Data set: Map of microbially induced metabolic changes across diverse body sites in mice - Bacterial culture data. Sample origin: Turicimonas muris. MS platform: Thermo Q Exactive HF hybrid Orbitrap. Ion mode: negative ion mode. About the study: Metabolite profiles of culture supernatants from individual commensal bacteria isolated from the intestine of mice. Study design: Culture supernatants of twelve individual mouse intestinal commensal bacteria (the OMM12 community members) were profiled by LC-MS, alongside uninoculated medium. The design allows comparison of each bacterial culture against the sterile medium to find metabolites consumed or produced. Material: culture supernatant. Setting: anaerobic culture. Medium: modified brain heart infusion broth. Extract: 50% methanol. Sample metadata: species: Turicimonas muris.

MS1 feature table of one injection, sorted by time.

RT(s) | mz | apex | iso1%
358 | 285.111 | 1.5e4 | -
358 | 342.129 | 1.5e4 | -
358 | 233.941 | 1.4e4 | -
358 | 338.857 | 1.1e4 | -
359 | 129.019 | 5.0e4 | -
359 | 334.150 | 2.9e4 | 17
359 | 243.097 | 1.5e4 | -
359 | 482.260 | 1.4e4 | -
359 | 516.181 | 4.1e4 | 21
359 | 163.060 | 3.5e4 | -
359 | 173.008 | 2.9e4 | -
359 | 136.909 | 2.9e4 | -
359 | 85.029 | 2.0e4 | -
359 | 362.134 | 1.5e4 | -
360 | 242.077 | 8.2e4 | 8
360 | 288.082 | 4.9e4 | 8
360 | 228.062 | 4.3e4 | -
360 | 463.179 | 3.6e4 | -
360 | 430.028 | 2.8e4 | -
360 | 314.134 | 2.7e4 | -
360 | 186.113 | 1.5e4 | -
361 | 327.129 | 7.5e4 | 12
362 | 86.993 | 2.7e4 | -
362 | 116.928 | 7.4e4 | -
362 | 147.941 | 1.8e4 | -
362 | 104.035 | 1.7e4 | -
362 | 345.142 | 1.7e4 | -
362 | 360.122 | 1.6e4 | -
362 | 465.158 | 1.5e4 | -
362 | 493.262 | 1.3e4 | -
363 | 144.943 | 5.7e4 | -
363 | 256.081 | 3.2e4 | -
363 | 140.985 | 2.1e4 | -
363 | 404.144 | 1.3e4 | -
363 | 100.953 | 1.1e4 | -
364 | 235.925 | 5.1e4 | -
364 | 136.861 | 2.5e4 | -
364 | 240.910 | 1.5e4 | -
365 | 340.222 | 9.1e4 | 17
365 | 136.862 | 8.9e4 | -
365 | 314.207 | 7.3e4 | 17
365 | 180.899 | 6.4e4 | -
365 | 491.153 | 6.1e4 | 19
365 | 355.161 | 4.6e4 | 20
365 | 191.931 | 4.5e4 | -
365 | 336.857 | 3.7e4 | -
365 | 360.195 | 3.7e4 | 17
365 | 553.121 | 3.0e4 | 22
365 | 543.166 | 2.4e4 | 31
365 | 454.194 | 1.5e4 | -
365 | 559.140 | 1.4e4 | -
365 | 182.896 | 1.7e4 | -
365 | 75.008 | 1.4e4 | -
366 | 337.137 | 2.1e4 | -
366 | 98.906 | 1.5e4 | -
367 | 295.126 | 9.6e4 | -
367 | 170.969 | 6.2e4 | -
367 | 311.100 | 2.6e4 | -
367 | 123.911 | 2.0e4 | -
367 | 327.063 | 1.6e4 | -
368 | 188.932 | 9.5e4 | -
368 | 369.176 | 3.7e4 | -
368 | 378.126 | 2.4e4 | 15
368 | 253.082 | 1.7e4 | -
368 | 362.134 | 1.6e4 | -
368 | 299.097 | 1.4e4 | -
368 | 84.990 | 6.6e4 | -
368 | 302.150 | 3.3e4 | 23
368 | 388.117 | 3.0e4 | -
368 | 147.938 | 2.0e4 | -
368 | 112.963 | 2.0e4 | -
368 | 87.023 | 1.9e4 | -
368 | 192.932 | 1.8e4 | -
368 | 274.888 | 1.8e4 | -
369 | 229.045 | 4.6e4 | -
369 | 293.149 | 3.8e4 | 20
369 | 571.272 | 1.5e4 | -
369 | 118.930 | 1.3e4 | -
370 | 150.055 | 3.6e4 | -
370 | 139.051 | 1.2e4 | -
370 | 247.111 | 5.0e4 | -
370 | 191.928 | 3.2e4 | -
370 | 414.064 | 2.8e4 | -
370 | 306.093 | 2.4e4 | -
370 | 295.111 | 2.3e4 | -
371 | 306.156 | 1.2e5 | 15
371 | 459.153 | 6.4e4 | 15
371 | 394.171 | 2.4e4 | -
371 | 352.161 | 1.9e4 | -
371 | 391.172 | 1.7e4 | -
371 | 299.100 | 1.5e4 | -
371 | 481.135 | 1.4e4 | -
371 | 384.212 | 1.1e4 | -
372 | 283.126 | 9.4e4 | 11
372 | 306.943 | 3.7e4 | -
372 | 123.911 | 3.2e4 | -
372 | 351.113 | 2.3e4 | -
373 | 112.963 | 8.7e4 | -
373 | 273.072 | 2.0e4 | -
373 | 366.044 | 1.8e4 | -
373 | 350.070 | 1.1e5 | 10
373 | 329.114 | 7.0e4 | 12
373 | 418.057 | 3.8e4 | -
373 | 253.043 | 3.8e4 | -
373 | 396.137 | 2.4e4 | -
373 | 363.113 | 2.4e4 | -
373 | 350.132 | 1.5e4 | -
373 | 436.899 | 1.4e4 | -
373 | 434.031 | 1.3e4 | -
373 | 342.129 | 1.1e4 | -
374 | 397.101 | 1.7e4 | -
374 | 486.044 | 1.5e4 | -
374 | 321.030 | 1.3e4 | -
375 | 283.119 | 3.7e4 | 20
375 | 123.911 | 3.1e4 | -
375 | 267.091 | 2.2e4 | -
375 | 395.892 | 1.7e4 | -
375 | 360.175 | 1.2e4 | -
375 | 262.910 | 1.1e4 | -
375 | 295.053 | 1.1e4 | -
375 | 293.149 | 8.4e4 | 16
375 | 361.136 | 2.7e4 | -
376 | 222.983 | 8.5e4 | -
376 | 342.875 | 5.9e4 | -
376 | 374.931 | 3.9e4 | -
376 | 359.182 | 3.5e4 | -
376 | 129.975 | 3.1e4 | -
376 | 260.915 | 2.5e4 | -
376 | 394.194 | 2.3e4 | 26
376 | 112.976 | 2.0e4 | -
376 | 112.975 | 1.8e4 | -
377 | 331.126 | 3.9e4 | -
377 | 112.995 | 2.4e4 | -
377 | 634.322 | 1.9e4 | 40
377 | 243.061 | 1.1e4 | -
377 | 84.990 | 9.4e4 | -
378 | 121.913 | 1.1e5 | -
378 | 123.911 | 4.5e4 | -
378 | 112.976 | 2.7e4 | -
378 | 399.113 | 1.7e4 | -
378 | 165.902 | 1.5e4 | -
378 | 179.879 | 1.3e4 | -
378 | 425.202 | 1.2e4 | -
378 | 234.831 | 1.2e4 | -
378 | 399.094 | 1.9e4 | -
379 | 358.957 | 1.0e5 | -
379 | 410.863 | 8.8e4 | -
379 | 314.134 | 3.2e4 | -
379 | 442.918 | 3.0e4 | -
379 | 578.892 | 1.9e4 | -
379 | 682.811 | 1.9e4 | -
379 | 427.169 | 1.3e4 | -
379 | 398.885 | 1.2e4 | -
380 | 316.165 | 2.8e4 | -
380 | 112.995 | 2.6e4 | -
380 | 113.010 | 1.8e4 | -
380 | 435.892 | 1.4e4 | -
380 | 344.217 | 1.2e4 | -
380 | 112.977 | 3.2e4 | -
380 | 423.944 | 1.3e4 | -
381 | 112.665 | 1.3e4 | -
381 | 464.876 | 1.3e4 | -
382 | 235.119 | 2.8e4 | -
382 | 331.001 | 2.6e4 | -
382 | 491.931 | 1.6e4 | -
382 | 113.301 | 1.2e4 | -
382 | 279.108 | 9.9e4 | 15
382 | 426.166 | 7.5e4 | -
382 | 494.931 | 4.2e4 | -
382 | 666.838 | 3.7e4 | -
382 | 112.978 | 3.5e4 | -
382 | 614.824 | 3.3e4 | -
382 | 355.957 | 2.9e4 | -
382 | 488.059 | 2.8e4 | -
382 | 112.995 | 2.8e4 | -
382 | 151.996 | 2.7e4 | -
382 | 112.992 | 2.7e4 | -
382 | 234.100 | 2.5e4 | -
382 | 180.927 | 1.8e4 | -
382 | 152.977 | 1.6e4 | -
382 | 333.936 | 1.1e4 | -
382 | 690.876 | 1.1e4 | -
383 | 530.863 | 8.4e4 | 11
383 | 426.944 | 6.4e4 | -
383 | 470.892 | 5.5e4 | -
383 | 537.885 | 5.5e4 | 35
383 | 422.937 | 3.7e4 | 42
383 | 392.894 | 3.2e4 | -
383 | 396.889 | 3.0e4 | -
383 | 287.970 | 2.8e4 | -
383 | 562.918 | 2.8e4 | -
383 | 299.918 | 2.8e4 | -
383 | 248.886 | 2.6e4 | -
383 | 360.972 | 2.4e4 | -
383 | 112.977 | 2.4e4 | -
383 | 706.850 | 2.1e4 | -
383 | 249.033 | 1.9e4 | -
383 | 732.856 | 1.7e4 | -
383 | 674.854 | 1.6e4 | -
383 | 734.825 | 1.6e4 | -
383 | 181.018 | 1.4e4 | -
383 | 496.947 | 1.3e4 | -
383 | 220.964 | 1.3e4 | -
383 | 409.309 | 1.3e4 | -
383 | 693.231 | 1.2e4 | -
383 | 396.893 | 1.2e4 | -
383 | 620.843 | 1.1e5 | -
383 | 557.257 | 6.2e4 | 30
383 | 598.850 | 5.6e4 | 13
383 | 112.977 | 3.5e4 | -
383 | 510.879 | 2.4e4 | -
383 | 630.905 | 1.8e4 | -
383 | 624.034 | 1.2e4 | -
384 | 740.843 | 9.4e4 | 16
384 | 192.928 | 3.4e4 | -
384 | 179.883 | 2.0e4 | -
384 | 327.905 | 2.0e4 | -
384 | 146.908 | 1.9e4 | -
384 | 112.670 | 1.4e4 | -
385 | 318.950 | 9.0e4 | -
385 | 688.830 | 7.7e4 | 12
385 | 538.880 | 4.0e4 | -
385 | 369.176 | 4.0e4 | 20
385 | 292.985 | 3.1e4 | -
385 | 395.892 | 3.0e4 | -
385 | 328.902 | 3.0e4 | -
385 | 625.244 | 2.6e4 | -
385 | 606.867 | 2.5e4 | -
385 | 324.906 | 2.3e4 | -
385 | 664.869 | 2.2e4 | -
385 | 224.998 | 2.1e4 | -
385 | 578.866 | 1.7e4 | -
385 | 602.052 | 1.7e4 | -
385 | 259.918 | 1.5e4 | -
385 | 219.983 | 1.5e4 | -
385 | 317.050 | 1.5e4 | -
385 | 428.959 | 1.5e4 | -
385 | 437.163 | 1.3e4 | -
385 | 84.990 | 1.1e5 | -
385 | 478.850 | 4.9e4 | -
385 | 494.153 | 4.1e4 | 21
385 | 510.905 | 2.6e4 | -
385 | 562.140 | 2.5e4 | -
385 | 622.841 | 2.2e4 | -
385 | 646.879 | 1.9e4 | -
385 | 551.281 | 1.7e4 | -
385 | 92.007 | 1.6e4 | -
385 | 621.846 | 1.2e4 | -
385 | 108.006 | 1.1e4 | -
386 | 348.118 | 1.6e4 | -
386 | 463.879 | 1.2e4 | -
387 | 673.859 | 2.0e4 | -
387 | 180.927 | 1.9e4 | -
387 | 179.879 | 1.6e4 | -
387 | 542.244 | 1.5e4 | -
387 | 698.863 | 1.4e4 | -
388 | 112.993 | 2.5e4 | -
388 | 556.046 | 1.8e4 | -
388 | 192.928 | 4.3e4 | -
388 | 256.919 | 2.3e4 | -
388 | 229.118 | 1.2e4 | -
389 | 123.911 | 3.4e4 | -
389 | 112.964 | 2.8e4 | -
389 | 704.804 | 2.4e4 | -
389 | 112.977 | 2.1e4 | -
389 | 260.915 | 2.0e4 | -
390 | 94.980 | 4.7e4 | -
390 | 546.837 | 4.3e4 | -
390 | 113.007 | 3.9e4 | -
390 | 129.962 | 2.8e4 | -
390 | 554.854 | 2.3e4 | -
390 | 306.156 | 2.0e4 | -
390 | 402.911 | 1.8e4 | -
390 | 427.181 | 1.7e4 | -
390 | 352.161 | 1.6e4 | -
390 | 198.944 | 1.6e4 | -
390 | 436.166 | 1.2e4 | -
390 | 192.928 | 3.9e4 | -
390 | 112.975 | 2.9e4 | -
390 | 112.996 | 2.6e4 | -
390 | 367.905 | 1.8e4 | -
390 | 165.902 | 1.4e4 | -
390 | 162.967 | 1.4e4 | -
392 | 297.069 | 1.2e5 | 13
392 | 102.948 | 1.1e5 | -
392 | 300.191 | 6.5e4 | 15
392 | 331.106 | 4.8e4 | -
392 | 365.056 | 4.4e4 | -
392 | 433.043 | 3.3e4 | -
392 | 368.178 | 2.6e4 | -
392 | 486.866 | 2.3e4 | -
392 | 501.030 | 1.8e4 | -
392 | 485.872 | 1.4e4 | 47
392 | 121.913 | 9.8e4 | -
392 | 279.134 | 5.1e4 | -
392 | 347.121 | 1.8e4 | -
392 | 185.056 | 1.7e4 | -
392 | 282.905 | 1.6e4 | -
392 | 266.937 | 1.4e4 | -
392 | 113.030 | 1.4e4 | -
392 | 319.051 | 1.1e4 | -
392 | 494.824 | 1.1e4 | -
393 | 112.995 | 2.6e4 | -
394 | 327.133 | 2.3e4 | -
394 | 504.033 | 1.1e4 | -
394 | 280.907 | 9.1e4 | 7
394 | 179.055 | 5.2e4 | -
394 | 500.842 | 3.1e4 | -
394 | 355.161 | 2.6e4 | -
394 | 399.090 | 1.4e4 | -
395 | 482.051 | 2.4e4 | -
395 | 112.995 | 2.3e4 | -
395 | 112.993 | 2.2e4 | -
395 | 146.908 | 1.2e4 | -
395 | 274.888 | 1.2e4 | -
395 | 279.083 | 1.1e4 | -
396 | 123.911 | 4.4e4 | -
396 | 112.977 | 2.4e4 | -
396 | 426.836 | 1.2e4 | -
396 | 113.307 | 1.1e4 | -
397 | 410.863 | 1.0e5 | -
397 | 113.008 | 9.7e4 | -
397 | 130.957 | 9.3e4 | -
397 | 281.110 | 5.5e4 | 12
397 | 534.065 | 2.7e4 | -
397 | 268.177 | 2.6e4 | -
397 | 414.064 | 2.6e4 | -
397 | 350.892 | 2.2e4 | -
397 | 349.098 | 2.1e4 | -
397 | 256.093 | 2.0e4 | -
397 | 364.868 | 1.8e4 | -
397 | 625.333 | 1.7e4 | -
397 | 98.906 | 1.3e4 | -
397 | 630.798 | 1.2e4 | -
397 | 102.948 | 1.0e5 | -
397 | 466.077 | 6.7e4 | -
397 | 331.107 | 5.5e4 | 14
397 | 113.007 | 3.6e4 | -
397 | 420.072 | 3.3e4 | -
397 | 397.244 | 2.9e4 | 25
397 | 352.085 | 2.5e4 | -
397 | 432.855 | 2.4e4 | -
397 | 550.038 | 1.5e4 | -
397 | 417.085 | 1.3e4 | -
397 | 194.891 | 1.3e4 | -
397 | 190.842 | 1.2e4 | -
398 | 159.869 | 9.4e4 | -
398 | 329.110 | 5.2e4 | -
398 | 112.978 | 3.5e4 | -
398 | 331.103 | 2.5e4 | 31
398 | 262.126 | 2.4e4 | -
398 | 330.202 | 2.2e4 | -
398 | 397.097 | 2.1e4 | -
398 | 226.799 | 2.1e4 | -
398 | 315.098 | 1.5e4 | -
398 | 594.840 | 1.3e4 | -
399 | 308.915 | 1.1e5 | -
399 | 390.879 | 8.4e4 | -
399 | 442.892 | 6.9e4 | -
399 | 144.967 | 5.6e4 | -
399 | 226.801 | 5.0e4 | -
399 | 316.873 | 4.4e4 | -
399 | 248.886 | 3.8e4 | -
399 | 324.888 | 3.7e4 | -
399 | 256.901 | 3.3e4 | -
399 | 384.860 | 3.1e4 | -
399 | 150.055 | 3.0e4 | -
399 | 338.865 | 2.5e4 | -
399 | 228.797 | 1.8e4 | -
399 | 98.972 | 1.4e4 | -
399 | 136.909 | 8.1e4 | -
399 | 182.896 | 6.6e4 | -
399 | 136.861 | 3.8e4 | -
399 | 360.792 | 2.8e4 | -
399 | 138.906 | 2.3e4 | -
399 | 319.081 | 2.2e4 | -
399 | 420.748 | 2.0e4 | -
399 | 310.776 | 1.6e4 | -
399 | 120.928 | 1.5e4 | -
400 | 181.837 | 1.0e5 | -
400 | 127.870 | 4.8e4 | -
400 | 534.578 | 4.5e4 | -
400 | 94.907 | 3.9e4 | -
400 | 296.799 | 3.6e4 | -
400 | 183.834 | 3.0e4 | -
400 | 102.976 | 2.6e4 | -
400 | 265.850 | 2.5e4 | -
400 | 267.847 | 1.8e4 | -
400 | 305.069 | 1.6e4 | -
400 | 497.944 | 1.6e4 | -
400 | 220.852 | 1.5e4 | -
400 | 297.100 | 1.4e4 | -
400 | 177.859 | 1.4e4 | -
400 | 176.888 | 1.3e4 | -
400 | 174.860 | 1.3e4 | -
400 | 92.921 | 1.2e4 | -
400 | 358.150 | 1.2e4 | -
400 | 218.816 | 1.1e4 | -
400 | 402.687 | 1.1e5 | -
400 | 247.111 | 1.0e5 | 12
